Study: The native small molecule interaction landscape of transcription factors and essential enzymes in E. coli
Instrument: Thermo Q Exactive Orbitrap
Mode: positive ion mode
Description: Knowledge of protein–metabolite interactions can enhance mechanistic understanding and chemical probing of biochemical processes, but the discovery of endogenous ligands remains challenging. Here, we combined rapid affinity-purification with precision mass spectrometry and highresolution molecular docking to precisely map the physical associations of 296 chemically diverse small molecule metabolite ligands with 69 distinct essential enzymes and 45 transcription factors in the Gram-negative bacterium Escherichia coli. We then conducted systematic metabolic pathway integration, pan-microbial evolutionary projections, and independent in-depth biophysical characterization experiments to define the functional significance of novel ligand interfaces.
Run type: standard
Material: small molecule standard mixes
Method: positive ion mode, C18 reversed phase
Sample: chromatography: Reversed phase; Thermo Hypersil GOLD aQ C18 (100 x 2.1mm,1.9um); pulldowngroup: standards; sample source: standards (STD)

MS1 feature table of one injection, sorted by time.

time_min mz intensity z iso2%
1.36 177.034 2.0e4 - -
1.36 196.126 1.9e4 - -
1.36 406.809 1.8e4 - -
1.36 167.972 1.6e4 - -
1.36 440.844 1.3e4 - -
1.37 202.108 2.4e5 - -
1.37 319.035 1.9e5 - -
1.37 362.012 1.8e5 - -
1.37 226.016 1.6e5 - -
1.37 258.065 1.6e5 - -
1.37 373.962 1.4e5 - -
1.37 315.041 1.4e5 - -
1.37 391.973 1.3e5 - -
1.37 310.014 9.5e4 - -
1.37 184.097 9.3e4 - -
1.37 256.027 8.9e4 - -
1.37 322.090 8.3e4 - -
1.37 318.048 8.2e4 - -
1.37 290.053 7.0e4 - -
1.37 336.079 6.9e4 - -
1.37 390.006 5.9e4 - -
1.37 305.056 5.4e4 - -
1.37 291.040 5.0e4 - -
1.37 306.064 5.0e4 - -
1.37 242.100 4.8e4 - -
1.37 226.126 4.4e4 - -
1.37 244.027 4.3e4 - -
1.37 184.006 4.2e4 - -
1.37 272.071 4.1e4 - -
1.37 244.076 3.8e4 - -
1.37 291.051 3.7e4 - -
1.37 404.981 3.7e4 - -
1.37 380.022 3.6e4 - -
1.37 439.989 3.5e4 - -
1.37 390.965 3.2e4 - -
1.37 165.015 2.7e4 - -
1.37 158.017 1.9e4 - -
1.37 248.032 1.4e4 - -
1.39 217.025 1.8e4 - -
1.41 183.912 4.1e4 - -
